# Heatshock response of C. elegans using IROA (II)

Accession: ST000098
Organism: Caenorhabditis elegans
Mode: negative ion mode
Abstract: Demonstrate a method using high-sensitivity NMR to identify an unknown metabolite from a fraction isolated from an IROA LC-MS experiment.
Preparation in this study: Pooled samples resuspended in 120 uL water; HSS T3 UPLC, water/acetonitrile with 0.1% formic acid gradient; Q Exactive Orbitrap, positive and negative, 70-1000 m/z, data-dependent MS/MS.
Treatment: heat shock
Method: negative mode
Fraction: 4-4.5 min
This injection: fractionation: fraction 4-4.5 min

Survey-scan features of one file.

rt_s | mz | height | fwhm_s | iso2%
437 | 112.9724 | 8.7e4 | 7 | -
437 | 436.8771 | 3.2e4 | 60 | -
437 | 272.8978 | 2.7e4 | 30 | -
438 | 241.1073 | 7.5e4 | 6 | -
438 | 174.9291 | 5.3e4 | 11 | -
438 | 174.9678 | 3.4e4 | 25 | -
438 | 190.0502 | 2.3e4 | 46 | -
439 | 264.0115 | 6.0e5 | 5 | -
439 | 181.0011 | 2.3e5 | 6 | -
439 | 331.9988 | 1.3e5 | 5 | -
439 | 281.0017 | 1.1e5 | 5 | -
439 | 174.9618 | 1.1e5 | 52 | -
439 | 312.9343 | 2.3e4 | 62 | -
440 | 291.0816 | 2.3e5 | 5 | -
440 | 285.0646 | 1.9e5 | 5 | -
440 | 183.1020 | 5.5e4 | 7 | -
440 | 285.1333 | 3.4e4 | 15 | -
440 | 83.0251 | 2.8e4 | 27 | -
440 | 218.9814 | 2.8e4 | 30 | -
440 | 127.0015 | 2.5e4 | 76 | -
440 | 160.9823 | 2.2e4 | 51 | -
440 | 141.0917 | 2.2e4 | 12 | -
442 | 96.9700 | 4.0e5 | 69 | -
442 | 112.9874 | 3.1e5 | 8 | -
442 | 144.9229 | 2.1e4 | 23 | -
443 | 112.9816 | 1.4e5 | 21 | -
443 | 112.9733 | 1.1e5 | 12 | -
444 | 113.0175 | 3.3e4 | 76 | -
444 | 175.0610 | 2.2e4 | 17 | -
445 | 414.6491 | 5.4e4 | 174 | -
445 | 273.1334 | 4.0e4 | 33 | -
445 | 311.1088 | 2.8e4 | 8 | -
445 | 294.9811 | 2.4e4 | 8 | -
445 | 147.0658 | 2.4e4 | 77 | -
446 | 223.1095 | 2.7e4 | 12 | -
446 | 188.8932 | 2.3e4 | 11 | -
446 | 119.9465 | 2.2e4 | 48 | -
448 | 168.0297 | 4.8e5 | 6 | -
448 | 112.9964 | 7.7e4 | 7 | -
448 | 174.9323 | 7.1e4 | 8 | -
448 | 199.0717 | 2.5e4 | 5 | -
448 | 144.9035 | 2.1e4 | 28 | -
449 | 180.8615 | 2.6e4 | 30 | -
449 | 154.9956 | 2.2e4 | 17 | -
450 | 624.8672 | 2.7e4 | 22 | -
451 | 112.9989 | 1.7e5 | 21 | -
451 | 112.9818 | 1.5e5 | 23 | -
451 | 91.0012 | 7.7e4 | 23 | -
451 | 112.9707 | 7.4e4 | 20 | -
451 | 91.0134 | 4.7e4 | 18 | -
451 | 167.0456 | 3.0e4 | 6 | -
451 | 596.5214 | 2.5e4 | 28 | -
452 | 174.9808 | 5.8e4 | 21 | -
452 | 174.9345 | 4.0e4 | 9 | -
452 | 237.1124 | 2.5e4 | 21 | -
453 | 228.1596 | 6.2e5 | 5 | -
453 | 113.0025 | 3.9e5 | 14 | -
453 | 100.9054 | 3.5e4 | 38 | -
453 | 174.9386 | 2.2e4 | 7 | -
453 | 139.0030 | 2.2e4 | 7 | -
453 | 179.9518 | 2.2e4 | 25 | -
455 | 174.9872 | 3.0e4 | 18 | -
456 | 112.9990 | 1.5e5 | 8 | -
456 | 112.9690 | 6.5e4 | 9 | -
456 | 91.0129 | 4.9e4 | 41 | -
456 | 91.0144 | 4.7e4 | 30 | -
456 | 174.9844 | 4.6e4 | 56 | -
456 | 259.1175 | 3.2e4 | 11 | -
457 | 269.1383 | 4.2e4 | 6 | -
457 | 320.7151 | 3.7e4 | 130 | -
458 | 174.9478 | 1.1e5 | 25 | -
458 | 138.0304 | 2.6e4 | 44 | -
458 | 140.9857 | 2.3e4 | 40 | -
459 | 210.0401 | 6.0e5 | 3 | -
459 | 113.0025 | 4.2e5 | 12 | -
459 | 171.1021 | 1.0e5 | 8 | -
459 | 172.1056 | 3.2e4 | 6 | -
459 | 139.0760 | 3.0e4 | 20 | -
459 | 147.0390 | 2.5e4 | 11 | -
462 | 506.5850 | 3.3e4 | 113 | -
463 | 194.0282 | 4.4e4 | 7 | -
464 | 323.0976 | 4.7e5 | 5 | -
464 | 112.9736 | 1.1e5 | 8 | -
464 | 163.0032 | 2.9e4 | 43 | -
464 | 147.0295 | 2.3e4 | 9 | -
465 | 213.1124 | 5.7e4 | 61 | -
467 | 173.1177 | 2.2e5 | 51 | -
467 | 139.0032 | 2.9e4 | 8 | -
467 | 502.5869 | 2.8e4 | 127 | -
467 | 371.8998 | 2.4e4 | 11 | -
468 | 257.0406 | 9.2e4 | 7 | -
469 | 193.0247 | 3.7e5 | 6 | -
469 | 193.0992 | 9.6e4 | 6 | -
469 | 255.0717 | 6.9e4 | 7 | -
469 | 211.0968 | 6.0e4 | 18 | -
470 | 159.1021 | 2.1e5 | 5 | -
470 | 312.9717 | 1.7e5 | 5 | -
470 | 268.9820 | 1.5e5 | 5 | -
470 | 174.9338 | 4.3e4 | 13 | -
470 | 244.9386 | 3.1e4 | 24 | -
471 | 112.9989 | 1.4e5 | 14 | -
471 | 112.9737 | 9.7e4 | 6 | -
471 | 412.6507 | 7.7e4 | 185 | -
471 | 488.8923 | 4.2e4 | 160 | -
471 | 205.0863 | 2.2e4 | 29 | -
472 | 139.0031 | 2.3e4 | 7 | -
475 | 174.9482 | 1.2e5 | 54 | -
475 | 344.9780 | 4.3e4 | 5 | -
475 | 322.7133 | 3.5e4 | 173 | -
475 | 154.9956 | 2.2e4 | 25 | -
476 | 113.0025 | 4.3e5 | 14 | -
476 | 188.1007 | 2.2e4 | 5 | -
477 | 109.0407 | 3.7e4 | 20 | -
477 | 134.0357 | 2.9e4 | 12 | -
478 | 152.0348 | 5.0e5 | 5 | -
478 | 410.6516 | 4.3e4 | 135 | -
478 | 195.1020 | 3.6e4 | 19 | -
480 | 215.1280 | 4.8e5 | 5 | -
480 | 112.9989 | 1.2e5 | 8 | -
480 | 287.1490 | 8.2e4 | 6 | -
480 | 237.1102 | 6.8e4 | 8 | -
480 | 174.9695 | 2.5e4 | 78 | -
481 | 183.0039 | 1.3e5 | 5 | -
481 | 111.0088 | 4.4e4 | 63 | -
482 | 174.9653 | 5.1e4 | 77 | -
482 | 309.8513 | 3.6e4 | 7 | -
482 | 165.9785 | 3.2e4 | 11 | -
482 | 139.0031 | 2.6e4 | 6 | -
482 | 254.9255 | 2.6e4 | 27 | -
482 | 171.8738 | 2.2e4 | 8 | -
482 | 307.8522 | 2.2e4 | 21 | -
483 | 169.8769 | 5.0e4 | 65 | -
483 | 188.9710 | 4.9e4 | 197 | -
483 | 201.0959 | 3.0e4 | 92 | -
483 | 481.3022 | 2.3e4 | 6 | -
484 | 231.1230 | 2.3e4 | 13 | -
484 | 144.9035 | 2.2e4 | 16 | -
484 | 188.9510 | 2.1e4 | 7 | -
485 | 299.1852 | 8.2e4 | 5 | -
485 | 200.0925 | 2.6e4 | 139 | -
485 | 125.0352 | 2.3e4 | 25 | -
485 | 285.1333 | 2.2e4 | 7 | -
487 | 281.0017 | 3.6e5 | 5 | -
487 | 197.9913 | 3.1e5 | 5 | -
487 | 214.0120 | 2.0e5 | 5 | -
487 | 348.9889 | 1.2e5 | 5 | -
487 | 155.8737 | 8.1e4 | 176 | -
487 | 197.0195 | 8.1e4 | 5 | -
487 | 183.0406 | 3.8e4 | 6 | -
487 | 550.8626 | 2.5e4 | 34 | -
487 | 170.0822 | 2.1e4 | 19 | -
488 | 174.9491 | 8.9e4 | 26 | -
488 | 139.0025 | 2.4e4 | 18 | -
488 | 289.1285 | 2.2e4 | 13 | -
488 | 174.9867 | 2.2e4 | 9 | -
489 | 113.0025 | 4.9e5 | 15 | -
489 | 141.0917 | 1.7e5 | 5 | -
489 | 149.1184 | 7.5e4 | 5 | -
491 | 194.0451 | 8.2e4 | 4 | -
491 | 153.0916 | 2.5e4 | 19 | -
491 | 112.9544 | 2.5e4 | 7 | -
491 | 183.9269 | 2.4e4 | 11 | -
493 | 477.2800 | 4.6e4 | 39 | -
494 | 329.2322 | 2.2e5 | 7 | -
494 | 197.1177 | 2.2e4 | 20 | -
494 | 268.9060 | 2.2e4 | 17 | -
495 | 112.9990 | 1.5e5 | 14 | -
495 | 90.9950 | 5.6e4 | 32 | -
495 | 112.9793 | 5.4e4 | 6 | -
495 | 113.0184 | 2.3e4 | 7 | -
495 | 92.9292 | 2.2e4 | 8 | -
496 | 152.0348 | 5.2e5 | 5 | -
496 | 112.9816 | 1.5e5 | 51 | -
496 | 315.1261 | 1.0e5 | 5 | -
496 | 257.1386 | 3.4e4 | 30 | -
496 | 112.9534 | 3.0e4 | 25 | -
496 | 100.9052 | 2.8e4 | 11 | -
496 | 147.0658 | 2.3e4 | 36 | -
497 | 162.9819 | 2.7e4 | 26 | -
497 | 178.1165 | 2.4e4 | 7 | -
498 | 255.0613 | 1.8e5 | 4 | -
498 | 112.9736 | 1.1e5 | 15 | -
498 | 227.1281 | 7.8e4 | 19 | -
498 | 255.1218 | 3.4e4 | 87 | -
498 | 207.1019 | 3.1e4 | 15 | -
498 | 237.1527 | 2.4e4 | 38 | -
500 | 325.1241 | 3.1e4 | 11 | -
500 | 139.0032 | 2.7e4 | 12 | -
500 | 133.0598 | 2.1e4 | 23 | -
503 | 224.9984 | 3.7e4 | 8 | -
503 | 226.1158 | 3.4e4 | 31 | -
503 | 166.0584 | 3.3e4 | 7 | -
503 | 113.0174 | 3.1e4 | 132 | -
503 | 162.8929 | 2.3e4 | 33 | -
504 | 578.9452 | 6.2e5 | 6 | -
504 | 96.9700 | 5.3e5 | 14 | -
504 | 572.9283 | 4.4e5 | 6 | -
504 | 886.9489 | 2.7e5 | 5 | -
504 | 187.1333 | 1.7e5 | 58 | -
504 | 640.9160 | 1.6e5 | 6 | -
